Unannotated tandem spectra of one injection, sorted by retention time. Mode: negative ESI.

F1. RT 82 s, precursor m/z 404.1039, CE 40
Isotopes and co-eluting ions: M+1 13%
"61.987","100"
"300.994","3"

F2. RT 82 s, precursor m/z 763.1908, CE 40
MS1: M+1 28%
"78.958","62"
"96.968","100"
"214.797","3"
"214.847","10"
"214.868","15"
"214.888","8"
"214.913","4"
"301.001","15"
"572.074","3"
"665.223","3"
"710.046","3"

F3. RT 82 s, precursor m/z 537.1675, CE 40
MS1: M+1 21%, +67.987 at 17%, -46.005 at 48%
"53.030","2"
"59.013","4"
"73.029","3"
"75.008","11"
"87.008","4"
"99.008","5"
"105.019","4"
"108.937","3"
"129.018","12"
"151.961","3"
"159.030","3"
"177.041","4"
"189.984","2"
"195.050","100"
"300.980","8"
"366.125","3"
"383.030","3"
"426.041","3"

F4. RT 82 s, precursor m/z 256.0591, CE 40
"63.088","22"
"127.051","36"
"143.076","23"
"238.086","36"
"256.058","100"

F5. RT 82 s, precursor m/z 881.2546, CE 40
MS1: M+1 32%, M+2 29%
"108.845","16"
"267.818","20"
"300.988","100"
"375.878","19"
"599.615","20"
"710.683","29"

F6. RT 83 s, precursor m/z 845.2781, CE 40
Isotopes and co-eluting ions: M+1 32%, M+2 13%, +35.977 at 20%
"58.964","21"
"59.013","27"
"182.156","21"
"216.757","33"
"300.988","100"
"374.227","22"
"430.841","26"
"503.170","83"
"666.755","24"

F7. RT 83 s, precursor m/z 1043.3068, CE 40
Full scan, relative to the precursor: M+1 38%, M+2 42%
"300.989","100"
"401.467","15"
"503.172","19"
"539.146","56"
"710.639","17"
"977.636","15"

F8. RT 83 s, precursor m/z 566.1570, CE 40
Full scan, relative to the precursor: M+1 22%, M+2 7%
"61.987","100"
"300.967","2"
"301.009","3"
"566.156","4"

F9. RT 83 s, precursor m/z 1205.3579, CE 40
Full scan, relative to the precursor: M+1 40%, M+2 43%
"242.244","21"
"249.010","23"
"301.005","100"
"305.897","23"
"646.467","21"
"665.211","22"
"701.191","88"
"710.281","39"

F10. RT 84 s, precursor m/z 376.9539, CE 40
"59.013","13"
"71.013","9"
"89.023","20"
"101.024","7"
"113.024","4"
"119.035","7"
"161.046","2"
"179.055","9"
"215.032","22"
"285.317","2"
"300.997","12"
"341.109","100"

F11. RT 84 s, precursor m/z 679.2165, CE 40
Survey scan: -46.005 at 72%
"56.930","11"
"72.009","16"
"89.034","89"
"132.040","79"
"175.049","50"
"213.830","10"
"216.128","100"
"220.750","10"
"300.996","19"
"303.372","14"
"305.964","11"

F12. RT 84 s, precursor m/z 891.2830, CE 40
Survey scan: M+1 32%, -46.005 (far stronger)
"120.092","15"
"300.965","29"
"301.007","100"
"596.976","15"
"648.806","15"
"710.684","18"
"710.817","29"

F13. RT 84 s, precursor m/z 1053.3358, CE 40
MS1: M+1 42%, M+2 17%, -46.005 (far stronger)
"216.076","90"
"216.102","100"
"245.979","24"
"256.917","22"
"300.998","53"
"629.474","21"

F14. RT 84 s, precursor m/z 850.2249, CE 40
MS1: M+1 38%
"64.916","12"
"74.950","12"
"78.958","64"
"183.049","12"
"300.996","100"
"346.057","77"
"702.648","13"
"709.109","15"
"709.235","25"

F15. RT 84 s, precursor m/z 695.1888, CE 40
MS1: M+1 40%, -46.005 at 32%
"191.022","10"
"191.056","69"
"212.264","9"
"300.982","100"

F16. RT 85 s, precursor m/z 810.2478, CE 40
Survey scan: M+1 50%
"79.068","9"
"300.982","100"
"306.080","13"
"484.143","13"
"712.070","29"

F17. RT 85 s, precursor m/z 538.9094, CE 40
"55.906","3"
"59.013","15"
"59.903","4"
"71.013","12"
"87.007","3"
"89.023","23"
"101.023","13"
"113.023","8"
"119.034","8"
"161.045","4"
"179.055","23"
"213.149","3"
"221.066","10"
"300.968","9"
"301.012","13"
"323.100","6"
"377.087","12"
"503.162","100"

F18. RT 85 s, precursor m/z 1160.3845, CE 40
"148.821","15"
"300.983","100"
"480.043","20"
"539.145","24"
"710.486","26"
"1121.791","20"
"1138.608","21"
"1147.971","19"

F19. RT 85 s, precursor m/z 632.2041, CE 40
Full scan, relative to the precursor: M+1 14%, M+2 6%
"59.013","1"
"80.940","1"
"89.024","2"
"101.024","2"
"128.034","100"
"162.041","1"
"300.973","3"
"301.013","2"
"323.102","2"
"325.111","1"
"339.821","1"
"356.219","1"
"503.164","14"
"632.210","1"

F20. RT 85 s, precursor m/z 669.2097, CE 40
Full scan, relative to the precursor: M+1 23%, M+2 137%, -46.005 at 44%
"75.008","22"
"165.040","100"
"300.966","8"
"301.008","17"

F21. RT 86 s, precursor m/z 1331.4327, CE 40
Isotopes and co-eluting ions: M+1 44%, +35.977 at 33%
"101.023","15"
"221.065","13"
"300.966","20"
"301.008","57"
"398.053","12"
"665.216","100"
"709.664","25"
"827.263","31"

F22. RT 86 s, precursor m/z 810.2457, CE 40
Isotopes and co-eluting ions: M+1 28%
"78.999","24"
"170.168","28"
"226.074","27"
"263.772","25"
"266.846","27"
"300.970","100"
"301.013","91"
"306.078","65"
"309.821","28"
"709.714","57"

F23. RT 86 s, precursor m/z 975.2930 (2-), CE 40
"147.407","18"
"252.043","17"
"301.000","100"
"422.650","17"
"454.079","17"
"546.928","20"
"577.059","19"
"710.013","24"
"1519.584","20"

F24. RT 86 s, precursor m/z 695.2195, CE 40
"191.021","27"
"191.055","100"
"301.004","69"
"327.019","17"
"610.053","20"

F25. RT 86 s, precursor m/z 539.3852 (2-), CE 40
"85.029","3"
"87.008","5"
"89.023","30"
"101.023","13"
"113.023","13"
"119.034","7"
"143.034","5"
"161.044","7"
"179.056","27"
"221.066","16"
"300.976","6"
"323.098","5"
"341.114","3"
"377.086","12"
"503.041","2"
"503.082","3"
"503.162","100"
"710.093","2"

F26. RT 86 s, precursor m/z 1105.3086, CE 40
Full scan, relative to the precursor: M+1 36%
"78.958","16"
"84.111","15"
"96.969","24"
"195.193","13"
"300.999","100"
"601.143","14"
"709.813","29"

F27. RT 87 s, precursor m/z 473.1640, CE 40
"51.942","2"
"59.013","3"
"59.024","2"
"70.029","4"
"71.013","3"
"71.024","2"
"78.958","2"
"89.024","4"
"95.024","3"
"113.034","28"
"114.018","20"
"131.045","100"
"176.117","2"
"213.874","4"
"213.909","11"
"213.948","9"
"213.984","3"
"301.005","3"

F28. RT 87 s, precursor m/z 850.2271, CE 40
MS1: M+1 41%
"78.959","88"
"96.969","35"
"178.025","23"
"238.000","20"
"301.004","100"
"346.054","99"
"473.451","26"
"545.704","26"
"710.682","27"
"710.807","35"

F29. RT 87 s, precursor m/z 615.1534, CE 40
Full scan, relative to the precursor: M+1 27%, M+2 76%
"52.942","4"
"78.958","100"
"110.899","11"
"110.976","30"
"110.985","99"
"125.168","5"
"169.097","5"
"300.981","30"
"358.821","5"

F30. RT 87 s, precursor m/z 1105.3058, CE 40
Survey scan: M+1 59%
"77.066","9"
"78.958","11"
"89.062","9"
"96.969","22"
"213.835","100"
"213.861","54"
"281.702","10"
"300.966","20"
"301.008","36"
"321.694","9"
"601.140","17"
"945.086","10"
"985.489","11"

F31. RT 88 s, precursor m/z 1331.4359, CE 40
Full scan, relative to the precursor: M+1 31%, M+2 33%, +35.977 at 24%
"101.058","17"
"109.041","16"
"179.055","22"
"211.804","19"
"219.118","19"
"300.974","77"
"301.017","45"
"637.982","22"
"665.218","100"
"827.267","74"

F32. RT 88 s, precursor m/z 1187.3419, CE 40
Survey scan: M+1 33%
"89.024","16"
"118.128","10"
"179.056","10"
"300.988","100"
"395.380","8"
"445.286","8"
"624.554","9"
"712.108","15"
"754.002","8"
"1151.376","54"

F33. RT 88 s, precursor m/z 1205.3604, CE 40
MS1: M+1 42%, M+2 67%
"179.055","19"
"262.862","19"
"278.818","18"
"300.998","42"
"665.216","32"
"701.192","100"
"734.956","23"
"1010.832","19"

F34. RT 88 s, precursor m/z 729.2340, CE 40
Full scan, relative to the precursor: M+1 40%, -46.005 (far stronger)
"54.891","25"
"61.987","41"
"112.056","30"
"242.104","29"
"297.117","29"
"301.003","100"

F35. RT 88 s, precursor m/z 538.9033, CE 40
"55.906","5"
"55.909","3"
"59.013","14"
"59.904","4"
"71.013","12"
"89.023","26"
"101.023","9"
"113.024","8"
"119.034","5"
"143.035","3"
"161.046","4"
"179.055","16"
"221.066","11"
"300.992","12"
"323.104","4"
"341.112","3"
"377.086","12"
"503.161","100"

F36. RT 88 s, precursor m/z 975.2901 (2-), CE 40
"213.762","100"
"300.996","26"
"331.935","5"
"335.916","6"
"354.946","5"
"954.842","6"
"993.925","6"

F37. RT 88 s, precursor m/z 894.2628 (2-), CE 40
"134.701","9"
"142.179","9"
"199.481","8"
"216.016","9"
"241.503","9"
"300.984","100"
"441.489","10"
"712.482","17"

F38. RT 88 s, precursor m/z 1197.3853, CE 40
"85.276","23"
"151.540","19"
"216.402","65"
"216.428","100"
"282.955","19"
"300.992","58"

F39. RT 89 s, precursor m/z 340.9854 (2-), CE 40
"59.013","85"
"71.013","50"
"73.029","3"
"85.029","7"
"87.008","3"
"89.023","100"
"95.014","3"
"101.023","33"
"113.023","32"
"119.034","42"
"131.034","6"
"143.034","9"
"149.046","4"
"161.044","14"
"179.055","69"
"215.612","4"
"215.638","6"
"300.991","3"

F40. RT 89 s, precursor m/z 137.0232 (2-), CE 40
"58.238","31"
"60.277","41"
"61.044","40"
"62.632","100"
"63.560","34"
"90.083","34"
"105.799","37"
"128.602","37"
"222.038","35"
"226.767","33"
"235.838","37"
"266.260","44"

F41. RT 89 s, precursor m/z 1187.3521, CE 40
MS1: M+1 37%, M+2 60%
"85.030","22"
"90.032","21"
"229.119","21"
"239.248","23"
"300.803","20"
"300.914","26"
"300.969","100"
"301.025","35"
"384.201","30"
"712.165","27"
"1123.428","24"
"1151.387","93"
"1187.356","35"

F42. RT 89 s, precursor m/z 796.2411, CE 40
"165.934","20"
"185.049","21"
"300.965","34"
"301.006","100"
"308.215","25"
"389.709","21"
"401.312","24"
"709.724","35"

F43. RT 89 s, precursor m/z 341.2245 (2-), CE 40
"58.005","3"
"59.013","86"
"62.677","2"
"71.013","50"
"85.028","7"
"87.008","3"
"89.023","100"
"95.013","4"
"101.023","31"
"113.023","27"
"119.034","39"
"131.034","5"
"143.034","9"
"149.046","4"
"161.045","13"
"179.055","54"
"300.970","7"
"301.014","5"

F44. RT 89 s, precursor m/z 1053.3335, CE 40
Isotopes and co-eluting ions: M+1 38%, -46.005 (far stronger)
"214.083","17"
"300.983","100"
"381.913","14"
"709.476","14"
"709.596","23"
"869.484","15"

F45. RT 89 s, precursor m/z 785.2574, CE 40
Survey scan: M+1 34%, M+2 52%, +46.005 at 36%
"75.990","17"
"87.123","18"
"281.091","50"
"300.982","100"
"400.762","17"
"710.168","36"

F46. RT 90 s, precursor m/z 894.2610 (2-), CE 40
"133.012","10"
"176.111","8"
"202.783","10"
"214.177","8"
"214.190","25"
"214.212","100"
"214.235","29"
"214.247","11"
"221.276","9"
"253.229","11"
"300.972","23"
"413.881","9"
"786.708","12"
"1204.389","11"

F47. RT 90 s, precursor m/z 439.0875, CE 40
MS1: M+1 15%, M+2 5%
"78.958","30"
"96.960","33"
"96.969","100"
"439.087","6"

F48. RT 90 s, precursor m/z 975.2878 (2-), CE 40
"159.081","16"
"166.506","16"
"213.715","67"
"213.735","100"
"213.755","73"
"213.782","22"
"213.806","20"
"241.099","14"
"300.968","53"
"301.015","58"
"365.344","14"
"430.474","16"
"503.165","18"
"603.421","19"
"710.214","16"
"743.184","15"

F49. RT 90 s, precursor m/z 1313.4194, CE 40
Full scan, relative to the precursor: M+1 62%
"101.022","19"
"113.023","10"
"179.055","17"
"300.965","13"
"301.008","34"
"345.942","9"
"710.511","14"
"1079.432","9"
"1313.426","100"

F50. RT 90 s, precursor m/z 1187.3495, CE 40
"300.969","96"
"301.013","90"
"420.847","24"
"709.555","53"
"743.510","26"
"1151.387","100"

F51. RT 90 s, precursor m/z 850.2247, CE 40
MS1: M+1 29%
"59.045","9"
"78.958","28"
"300.962","17"
"301.003","100"
"346.061","32"
"627.575","14"
"712.473","40"

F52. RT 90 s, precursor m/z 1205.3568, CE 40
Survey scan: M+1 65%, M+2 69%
"89.963","16"
"300.968","100"
"301.020","67"
"313.086","20"
"333.839","17"
"524.936","20"
"701.194","27"
"712.521","53"

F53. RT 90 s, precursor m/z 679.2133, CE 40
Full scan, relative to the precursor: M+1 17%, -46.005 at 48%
"64.950","26"
"89.030","25"
"89.035","100"
"91.905","27"
"132.042","71"
"175.049","81"
"300.971","95"
"301.013","51"
"588.723","28"

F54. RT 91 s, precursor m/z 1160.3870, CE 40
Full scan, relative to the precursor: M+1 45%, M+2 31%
"91.858","18"
"130.031","20"
"133.093","20"
"300.963","58"
"301.012","100"
"428.085","18"
"650.138","17"
"712.067","27"
"719.899","19"
"928.483","21"

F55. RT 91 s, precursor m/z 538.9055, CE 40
"55.907","5"
"55.909","3"
"59.013","23"
"59.904","5"
"71.013","18"
"89.023","30"
"101.023","14"
"113.023","13"
"119.035","6"
"143.036","4"
"161.047","6"
"179.055","24"
"221.066","13"
"301.004","5"
"323.101","5"
"341.111","3"
"377.091","10"
"503.163","100"

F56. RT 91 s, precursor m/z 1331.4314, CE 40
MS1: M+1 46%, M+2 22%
"143.841","8"
"159.080","8"
"172.881","9"
"204.129","10"
"244.064","8"
"248.724","9"
"254.837","9"
"300.987","100"
"665.216","27"
"712.544","26"
"827.262","20"

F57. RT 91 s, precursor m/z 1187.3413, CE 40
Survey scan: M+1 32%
"202.256","16"
"300.993","100"
"398.002","19"
"464.920","20"
"503.503","19"
"896.901","18"
"1151.379","92"

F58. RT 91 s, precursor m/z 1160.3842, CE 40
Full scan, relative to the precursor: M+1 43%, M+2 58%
"300.967","54"
"301.008","100"
"508.547","21"
"969.026","24"

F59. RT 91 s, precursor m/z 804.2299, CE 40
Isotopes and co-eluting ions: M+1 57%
"104.039","8"
"158.983","8"
"279.039","9"
"300.994","100"
"337.264","9"
"348.925","9"
"496.692","9"
"545.226","10"
"710.740","22"

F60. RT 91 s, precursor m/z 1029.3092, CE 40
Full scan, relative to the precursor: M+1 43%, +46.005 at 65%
"123.904","14"
"300.968","73"
"301.012","100"
"525.152","52"
"580.062","15"
"646.472","18"
"713.005","40"
"755.399","19"
"884.545","22"
"923.141","14"

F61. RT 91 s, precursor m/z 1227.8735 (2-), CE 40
"214.370","100"
"214.396","34"
"300.979","30"
"361.935","10"
"1034.176","13"
"1284.936","12"
"1457.522","12"
"1744.165","11"
"1963.678","12"
"1967.687","11"
"2404.718","19"

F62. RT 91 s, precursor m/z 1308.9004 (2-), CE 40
"300.985","100"
"710.829","33"
"755.558","10"
"784.941","11"
"2269.839","12"

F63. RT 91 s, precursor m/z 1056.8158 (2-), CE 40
"160.605","15"
"169.313","13"
"215.308","14"
"215.332","51"
"215.352","60"
"215.372","30"
"215.451","13"
"219.054","13"
"300.986","100"
"301.031","19"
"302.164","13"
"438.207","15"
"503.165","25"
"710.899","14"

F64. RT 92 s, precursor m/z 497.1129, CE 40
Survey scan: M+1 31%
"72.993","9"
"104.853","2"
"112.986","8"
"115.003","5"
"133.013","22"
"135.071","3"
"136.985","69"
"154.995","100"
"161.137","2"
"203.770","2"
"280.169","3"
"300.970","10"
"301.014","10"
"497.112","30"

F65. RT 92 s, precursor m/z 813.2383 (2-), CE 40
"132.472","15"
"133.496","14"
"152.365","15"
"173.871","19"
"185.339","13"
"207.096","15"
"212.990","15"
"274.368","18"
"300.971","100"
"301.014","72"
"312.700","18"
"459.817","15"
"615.058","18"
"712.486","51"
"1002.495","19"
"1006.600","19"

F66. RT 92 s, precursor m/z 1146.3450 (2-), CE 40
"164.773","20"
"250.217","20"
"300.979","100"
"310.626","21"
"710.728","31"
"1194.889","27"

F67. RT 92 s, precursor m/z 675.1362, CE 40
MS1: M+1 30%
"71.013","28"
"72.993","28"
"89.024","34"
"115.003","27"
"133.015","68"
"152.961","28"
"170.972","25"
"300.971","100"
"301.015","78"
"402.413","26"
"497.543","26"
"503.168","66"
"675.139","34"

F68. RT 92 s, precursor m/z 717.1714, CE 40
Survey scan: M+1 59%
"75.931","18"
"87.008","83"
"99.931","23"
"110.133","20"
"127.001","27"
"169.012","23"
"213.002","100"
"221.092","19"
"300.987","72"
"354.077","18"
"428.773","22"
"468.785","22"
"472.783","20"
"491.398","20"

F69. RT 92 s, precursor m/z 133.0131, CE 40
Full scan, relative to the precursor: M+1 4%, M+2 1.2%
"62.006","77"
"65.062","82"
"70.951","85"
"71.995","80"
"76.917","90"
"89.016","77"
"92.012","82"
"100.116","83"
"106.074","100"
"107.117","81"
"115.003","87"
"116.038","87"
"127.073","94"
"128.053","94"

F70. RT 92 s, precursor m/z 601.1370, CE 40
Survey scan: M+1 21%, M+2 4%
"62.957","1"
"75.877","1"
"78.958","44"
"96.960","51"
"96.969","100"
"120.984","1"
"218.827","1"
"300.985","9"
"389.744","1"
"515.845","2"
"601.138","10"

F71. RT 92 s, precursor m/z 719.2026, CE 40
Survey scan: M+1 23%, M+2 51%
"300.970","100"
"301.014","84"
"377.086","21"
"409.220","20"
"503.562","18"
"711.540","59"
"716.160","18"

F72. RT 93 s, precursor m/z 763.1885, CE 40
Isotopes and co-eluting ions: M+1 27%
"78.958","68"
"79.957","4"
"96.960","92"
"96.969","100"
"286.929","3"
"301.003","8"
"598.052","3"

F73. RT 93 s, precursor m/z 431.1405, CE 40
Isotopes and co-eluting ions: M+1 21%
"59.013","4"
"71.013","4"
"87.008","3"
"88.988","5"
"89.023","100"
"101.024","2"
"113.024","3"
"119.036","2"
"122.894","2"
"148.909","8"
"179.057","3"
"208.933","1"
"214.220","2"
"214.247","2"
"300.980","4"
"341.109","30"
"385.076","2"
"431.144","3"

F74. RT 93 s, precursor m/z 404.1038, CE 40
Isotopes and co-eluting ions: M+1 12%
"61.987","100"
"96.959","25"
"300.999","19"
"306.079","3"

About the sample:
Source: Triticum aestivum
MS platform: Thermo Q Exactive HF-X Orbitrap
Extract: 80% methanol
Material: grain
Strain: Zhoumai 22
Method: negative polarity, C18
Sample: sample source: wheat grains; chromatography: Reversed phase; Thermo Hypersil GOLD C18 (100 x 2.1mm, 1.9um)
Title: Comparative untargeted metabolomics analysis the wheat grains in cultivars zhengmai 7698 and zhoumai 22
Accession: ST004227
